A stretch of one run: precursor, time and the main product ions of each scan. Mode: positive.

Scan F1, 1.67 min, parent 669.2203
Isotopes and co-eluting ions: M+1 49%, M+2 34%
```
397.2638 / 100
59.0613 / 83
251.2904 / 81
220.9538 / 78
374.4329 / 77
111.0263 / 75
224.9053 / 73
74.0987 / 69
```

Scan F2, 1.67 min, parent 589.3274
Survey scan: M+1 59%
```
449.1065 / 100
184.1465 / 95
59.0611 / 92
78.8754 / 92
```

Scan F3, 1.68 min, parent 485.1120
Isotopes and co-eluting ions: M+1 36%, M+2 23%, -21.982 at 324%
```
485.1124 / 100
448.0412 / 2
351.7133 / 2
139.8838 / 2
```

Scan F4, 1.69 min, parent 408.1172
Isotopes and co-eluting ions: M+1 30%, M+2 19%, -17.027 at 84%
```
91.0579 / 100
359.0280 / 72
344.9753 / 24
342.9970 / 16
109.8416 / 12
264.7400 / 11
55.0074 / 9
```

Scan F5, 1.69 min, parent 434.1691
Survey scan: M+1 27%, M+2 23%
```
91.0579 / 100
250.6286 / 60
115.4027 / 58
121.5781 / 57
223.2901 / 56
405.1216 / 56
218.7990 / 54
198.2823 / 51
168.3151 / 50
135.2211 / 49
94.3169 / 47
64.4997 / 47
76.6998 / 45
72.4785 / 41
```

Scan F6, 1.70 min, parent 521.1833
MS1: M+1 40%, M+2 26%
```
59.0613 / 100
299.0616 / 14
320.0089 / 8
468.4593 / 7
264.1019 / 7
268.1225 / 7
89.8751 / 7
275.8891 / 6
96.0038 / 5
```

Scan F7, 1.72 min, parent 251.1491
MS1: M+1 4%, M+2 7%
```
167.0554 / 100
209.1024 / 23
149.0448 / 13
169.0349 / 3
135.0806 / 3
75.0447 / 2
97.9307 / 1
131.9401 / 1
230.1911 / 1
228.0208 / 1
158.9465 / 1
53.9886 / 1
```

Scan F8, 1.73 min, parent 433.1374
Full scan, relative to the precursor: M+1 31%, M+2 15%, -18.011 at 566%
```
91.0579 / 100
346.9765 / 32
359.0314 / 31
110.0753 / 31
345.9095 / 31
123.0173 / 29
82.1175 / 26
90.0866 / 24
```

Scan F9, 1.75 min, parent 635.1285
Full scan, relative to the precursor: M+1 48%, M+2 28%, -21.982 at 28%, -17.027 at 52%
```
635.1274 / 100
233.7576 / 56
117.4806 / 56
216.1438 / 55
67.8493 / 54
50.1975 / 45
87.1402 / 45
56.2472 / 43
```

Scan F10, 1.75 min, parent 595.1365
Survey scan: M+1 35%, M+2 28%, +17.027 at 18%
```
59.0612 / 100
278.2774 / 98
466.2872 / 97
234.9978 / 88
350.3477 / 75
73.0040 / 66
```

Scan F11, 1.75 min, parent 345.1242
```
261.0302 / 100
303.0566 / 31
104.9925 / 23
257.8016 / 15
147.9781 / 14
```

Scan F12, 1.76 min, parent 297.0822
```
283.0302 / 100
281.0505 / 27
91.0580 / 17
266.9992 / 16
225.0427 / 12
73.0476 / 10
265.0196 / 4
285.0062 / 2
281.0790 / 2
228.9998 / 2
227.0213 / 2
121.9350 / 2
74.9432 / 2
```

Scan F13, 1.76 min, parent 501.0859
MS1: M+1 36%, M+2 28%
```
125.4733 / 100
90.9506 / 99
56.1279 / 99
81.5442 / 91
91.3991 / 89
78.1167 / 84
54.1813 / 79
```

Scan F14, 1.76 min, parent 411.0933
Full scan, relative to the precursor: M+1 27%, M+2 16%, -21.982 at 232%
```
411.0925 / 100
317.3612 / 14
73.9598 / 11
93.9627 / 11
```

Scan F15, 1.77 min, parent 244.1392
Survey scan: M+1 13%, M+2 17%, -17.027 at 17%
```
119.0192 / 100
161.0659 / 87
179.0764 / 75
137.0295 / 68
142.0350 / 63
160.0455 / 31
101.0089 / 12
184.0827 / 8
143.0554 / 3
228.0400 / 3
124.0253 / 2
226.0668 / 2
183.9807 / 2
52.9486 / 1
```

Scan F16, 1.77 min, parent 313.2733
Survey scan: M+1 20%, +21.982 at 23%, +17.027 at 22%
```
313.2722 / 100
71.0864 / 91
299.0624 / 78
91.0547 / 64
241.9552 / 53
```

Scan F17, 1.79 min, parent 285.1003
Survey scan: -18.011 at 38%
```
225.0426 / 100
227.0405 / 86
225.0617 / 46
227.0212 / 17
229.0200 / 9
229.0011 / 9
226.0431 / 7
268.9782 / 5
247.0114 / 5
261.0294 / 4
171.8808 / 3
85.1016 / 3
50.9920 / 2
```

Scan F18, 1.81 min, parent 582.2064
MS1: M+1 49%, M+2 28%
```
542.1212 / 100
424.5035 / 90
97.0235 / 79
78.9950 / 73
```

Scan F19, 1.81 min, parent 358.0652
```
300.0620 / 100
91.0579 / 60
288.0070 / 31
358.0684 / 25
93.0547 / 16
287.0061 / 15
299.0620 / 13
73.0475 / 13
191.1066 / 12
92.0574 / 12
286.0105 / 9
284.0294 / 8
306.0177 / 8
92.0620 / 7
282.0517 / 6
161.0957 / 4
271.9763 / 3
270.3340 / 3
227.7471 / 3
82.0612 / 3
93.0375 / 3
58.8884 / 2
```

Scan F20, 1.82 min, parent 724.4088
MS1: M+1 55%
```
88.1126 / 100
372.2033 / 55
484.8462 / 52
224.9512 / 49
100.9903 / 48
241.8201 / 45
194.7706 / 45
74.9180 / 42
```

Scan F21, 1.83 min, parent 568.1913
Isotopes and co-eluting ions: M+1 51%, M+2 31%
```
299.0640 / 100
223.0640 / 97
519.2763 / 91
439.2257 / 88
125.8356 / 81
204.1365 / 70
108.9042 / 69
188.9820 / 65
```

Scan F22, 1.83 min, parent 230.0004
```
230.0010 / 100
53.7172 / 67
145.4108 / 64
71.0378 / 56
57.2454 / 49
```

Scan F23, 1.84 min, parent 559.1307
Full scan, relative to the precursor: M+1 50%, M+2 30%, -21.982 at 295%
```
559.1313 / 100
91.0579 / 6
358.0690 / 4
359.0694 / 4
360.0668 / 3
301.0604 / 3
225.0617 / 3
302.0614 / 3
287.0076 / 3
93.0549 / 2
300.0664 / 2
357.0653 / 2
473.5632 / 2
355.0704 / 2
172.9111 / 2
72.9194 / 2
247.1677 / 1
57.9220 / 1
```

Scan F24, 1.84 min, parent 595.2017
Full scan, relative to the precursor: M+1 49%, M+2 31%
```
59.0613 / 100
```

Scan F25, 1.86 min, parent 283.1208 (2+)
```
225.0428 / 100
223.0635 / 58
227.0220 / 10
301.0592 / 9
207.0313 / 2
285.0083 / 2
285.0303 / 2
```

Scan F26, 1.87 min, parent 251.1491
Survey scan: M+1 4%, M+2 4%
```
167.0554 / 100
209.1025 / 21
149.0448 / 12
169.0352 / 3
135.0805 / 2
230.0003 / 2
191.0919 / 1
248.0106 / 1
```

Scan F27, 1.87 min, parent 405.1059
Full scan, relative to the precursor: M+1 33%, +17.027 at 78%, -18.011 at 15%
```
91.0579 / 100
371.0664 / 53
107.0526 / 47
327.7552 / 29
193.2347 / 27
127.9028 / 23
73.0485 / 20
```

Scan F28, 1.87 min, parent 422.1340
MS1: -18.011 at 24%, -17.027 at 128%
```
117.9046 / 100
77.9280 / 95
113.8463 / 92
148.1058 / 89
100.9166 / 89
60.9366 / 81
61.0728 / 78
```

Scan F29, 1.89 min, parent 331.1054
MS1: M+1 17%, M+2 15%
```
229.0011 / 100
247.0108 / 38
98.9501 / 29
170.9804 / 29
314.2319 / 29
111.1518 / 29
51.9173 / 24
```

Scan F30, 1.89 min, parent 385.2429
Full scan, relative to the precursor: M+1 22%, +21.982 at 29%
```
175.0452 / 100
140.5640 / 35
365.5645 / 35
77.4479 / 28
72.9111 / 24
61.3210 / 23
```

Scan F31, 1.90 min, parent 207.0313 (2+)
```
225.0427 / 100
227.0219 / 25
167.0553 / 18
143.0361 / 6
150.6781 / 4
153.8874 / 3
178.8413 / 3
```

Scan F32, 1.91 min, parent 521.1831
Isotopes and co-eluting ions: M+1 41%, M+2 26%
```
59.0613 / 100
301.0600 / 14
299.0605 / 13
91.0579 / 12
167.0557 / 11
346.9738 / 7
300.0623 / 5
169.0534 / 4
358.0720 / 3
267.9809 / 3
345.9755 / 3
171.0426 / 3
276.9622 / 2
315.0414 / 2
146.1050 / 2
269.0186 / 2
65.9171 / 2
```

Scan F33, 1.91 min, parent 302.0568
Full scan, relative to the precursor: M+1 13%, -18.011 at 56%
```
302.0597 / 100
226.0435 / 22
224.0640 / 19
225.0425 / 9
223.0634 / 5
286.0293 / 5
190.9565 / 4
```

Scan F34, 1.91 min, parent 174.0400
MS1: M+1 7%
```
169.0347 / 100
95.6080 / 14
70.5913 / 13
59.8842 / 12
89.2354 / 12
67.0840 / 11
52.9722 / 11
```

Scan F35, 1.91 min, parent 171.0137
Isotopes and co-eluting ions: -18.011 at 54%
```
171.0141 / 100
89.0713 / 92
126.0913 / 38
```

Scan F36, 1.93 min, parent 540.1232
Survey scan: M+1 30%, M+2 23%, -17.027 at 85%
```
91.0579 / 100
418.9937 / 61
223.0638 / 24
73.0476 / 22
285.0092 / 19
358.0696 / 17
167.0551 / 15
225.0423 / 13
359.0287 / 10
92.0573 / 10
227.0408 / 10
286.0109 / 9
357.0708 / 8
74.0473 / 8
131.8946 / 7
76.8889 / 6
```

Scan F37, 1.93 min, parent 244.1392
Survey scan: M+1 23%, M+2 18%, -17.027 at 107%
```
119.0191 / 100
161.0659 / 93
179.0763 / 74
137.0295 / 69
142.0349 / 65
160.0454 / 32
228.0397 / 12
101.0095 / 10
184.0817 / 6
179.0526 / 5
161.0435 / 4
226.0648 / 3
196.8783 / 2
97.0315 / 2
```

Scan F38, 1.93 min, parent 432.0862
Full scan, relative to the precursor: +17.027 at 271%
```
91.0580 / 100
362.0258 / 46
73.0475 / 31
167.0555 / 19
361.0244 / 19
92.0571 / 18
360.0280 / 18
345.9790 / 15
298.2164 / 12
93.0547 / 12
214.2226 / 12
66.0488 / 11
380.3135 / 11
```

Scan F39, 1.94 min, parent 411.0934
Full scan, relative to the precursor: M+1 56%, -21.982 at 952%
```
411.0960 / 100
302.9520 / 94
400.2171 / 81
239.1108 / 80
296.1896 / 76
207.2515 / 75
337.2062 / 66
```

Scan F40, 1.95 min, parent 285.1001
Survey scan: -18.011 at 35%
```
225.0426 / 100
227.0407 / 77
225.0618 / 45
227.0213 / 18
229.0202 / 8
226.0437 / 6
268.9784 / 5
229.0006 / 4
247.0119 / 4
207.0340 / 3
209.0291 / 2
71.0863 / 2
57.0708 / 2
73.0025 / 1
118.1426 / 1
```

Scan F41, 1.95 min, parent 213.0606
```
171.0148 / 100
171.0312 / 92
98.9056 / 35
84.8968 / 34
```

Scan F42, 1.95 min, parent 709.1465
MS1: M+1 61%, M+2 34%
```
709.1413 / 100
553.1689 / 60
394.1659 / 56
120.0020 / 50
```

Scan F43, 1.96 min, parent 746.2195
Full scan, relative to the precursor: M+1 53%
```
59.0611 / 100
536.2078 / 46
259.6028 / 46
94.1530 / 43
71.7549 / 43
98.8962 / 42
68.4258 / 39
82.6096 / 38
57.3597 / 33
```

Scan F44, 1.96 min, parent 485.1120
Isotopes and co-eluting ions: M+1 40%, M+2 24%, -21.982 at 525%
```
485.1125 / 100
91.0579 / 3
104.2974 / 2
77.1081 / 2
169.6865 / 2
```

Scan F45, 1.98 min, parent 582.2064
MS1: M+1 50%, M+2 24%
```
305.6932 / 100
62.9827 / 89
87.0983 / 83
72.0696 / 75
55.0644 / 66
```

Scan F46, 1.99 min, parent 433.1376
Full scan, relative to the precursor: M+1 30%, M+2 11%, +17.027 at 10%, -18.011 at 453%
```
91.0578 / 100
73.0475 / 28
359.0281 / 25
346.9729 / 23
344.9752 / 23
93.0553 / 11
397.6533 / 9
209.7833 / 9
302.7104 / 8
```

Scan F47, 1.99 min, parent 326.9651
```
225.0423 / 100
285.0091 / 47
172.9184 / 42
262.0916 / 39
59.0177 / 30
```

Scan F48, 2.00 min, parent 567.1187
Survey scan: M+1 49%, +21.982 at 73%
```
359.7542 / 100
251.0501 / 82
507.0888 / 78
274.7285 / 66
50.9985 / 63
101.9221 / 63
```

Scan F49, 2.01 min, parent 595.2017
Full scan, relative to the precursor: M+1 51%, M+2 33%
```
59.0613 / 100
299.0605 / 3
335.2613 / 2
67.0652 / 2
192.8218 / 2
62.0361 / 2
136.9406 / 2
190.8884 / 2
```

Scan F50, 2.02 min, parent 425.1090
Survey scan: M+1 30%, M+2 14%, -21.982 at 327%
```
425.1062 / 100
259.7305 / 37
279.1846 / 36
164.8297 / 35
146.0726 / 33
298.7879 / 33
161.9901 / 31
65.0952 / 27
57.0107 / 25
53.0527 / 24
```

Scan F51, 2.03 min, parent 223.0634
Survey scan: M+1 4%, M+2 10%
```
223.0635 / 100
207.0325 / 9
91.0580 / 7
73.0476 / 6
```

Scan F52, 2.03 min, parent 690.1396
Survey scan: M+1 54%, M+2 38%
```
534.9669 / 100
167.0552 / 86
91.0579 / 71
676.8577 / 28
418.6992 / 22
73.9249 / 20
85.9459 / 20
148.0108 / 19
165.9382 / 19
63.9828 / 18
73.0476 / 17
```

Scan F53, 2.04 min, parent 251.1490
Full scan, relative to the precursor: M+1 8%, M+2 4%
```
167.0555 / 100
209.1022 / 20
149.0448 / 12
135.0804 / 4
202.9602 / 3
187.9986 / 3
75.0446 / 3
75.0309 / 2
231.1623 / 2
59.0499 / 2
60.0894 / 2
173.9151 / 2
```

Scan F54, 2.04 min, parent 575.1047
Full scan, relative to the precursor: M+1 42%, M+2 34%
```
485.7311 / 100
324.1921 / 93
241.8739 / 84
83.0566 / 84
248.7498 / 81
103.0303 / 77
58.0498 / 68
69.0539 / 64
```

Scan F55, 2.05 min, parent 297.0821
```
283.0302 / 100
281.0512 / 31
91.0579 / 23
266.9987 / 19
225.0425 / 14
73.0476 / 9
256.2629 / 6
265.0209 / 5
228.9995 / 3
237.0784 / 3
244.2341 / 3
256.1149 / 3
56.9469 / 2
232.8491 / 2
267.0911 / 2
```

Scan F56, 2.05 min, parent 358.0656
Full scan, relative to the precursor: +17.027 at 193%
```
300.0624 / 100
91.0580 / 69
191.1069 / 43
288.0073 / 38
358.0684 / 26
93.0549 / 26
73.0476 / 19
287.0085 / 17
92.0569 / 17
299.0619 / 16
286.0105 / 14
92.0621 / 10
135.0802 / 8
161.0962 / 7
220.1305 / 7
```

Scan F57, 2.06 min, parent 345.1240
```
261.0301 / 100
285.0107 / 47
268.9778 / 37
303.0577 / 23
91.0897 / 20
66.0875 / 17
56.0572 / 15
53.0557 / 14
61.9966 / 14
```

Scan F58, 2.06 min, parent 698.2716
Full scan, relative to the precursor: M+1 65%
```
201.9340 / 100
252.9627 / 99
91.1032 / 91
161.8224 / 90
```

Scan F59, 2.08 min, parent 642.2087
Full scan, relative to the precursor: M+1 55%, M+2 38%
```
165.8544 / 100
179.9012 / 92
150.1972 / 92
231.7655 / 87
282.9179 / 80
```

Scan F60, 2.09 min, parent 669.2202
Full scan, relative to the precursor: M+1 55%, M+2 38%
```
59.0613 / 100
192.1098 / 1
299.8943 / 1
186.7985 / 1
281.1019 / 1
```

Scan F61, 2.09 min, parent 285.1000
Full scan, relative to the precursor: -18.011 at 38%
```
225.0427 / 100
227.0406 / 45
225.0619 / 30
227.0214 / 16
268.9792 / 8
261.0318 / 5
229.0204 / 5
229.0002 / 4
247.0119 / 3
208.2554 / 2
56.9231 / 2
```

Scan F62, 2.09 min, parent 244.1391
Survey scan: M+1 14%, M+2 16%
```
119.0192 / 100
161.0659 / 95
179.0763 / 77
137.0295 / 71
142.0350 / 66
160.0455 / 31
101.0093 / 8
228.0405 / 5
184.0823 / 5
143.0556 / 4
203.1131 / 3
124.0251 / 3
236.1245 / 2
202.1373 / 2
103.9741 / 2
```

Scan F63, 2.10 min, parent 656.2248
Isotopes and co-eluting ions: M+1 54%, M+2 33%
```
495.2994 / 100
253.0162 / 98
113.0154 / 75
52.9023 / 66
```

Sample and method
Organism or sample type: Homo sapiens
Mass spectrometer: Thermo Scientific Q Exactive Orbitrap
Method: lipidomics positive mode
Treatment: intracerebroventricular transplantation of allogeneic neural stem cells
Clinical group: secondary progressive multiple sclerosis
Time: run-in start (before transplantation)
Material: cerebrospinal fluid
Sample: time group: START
Dataset: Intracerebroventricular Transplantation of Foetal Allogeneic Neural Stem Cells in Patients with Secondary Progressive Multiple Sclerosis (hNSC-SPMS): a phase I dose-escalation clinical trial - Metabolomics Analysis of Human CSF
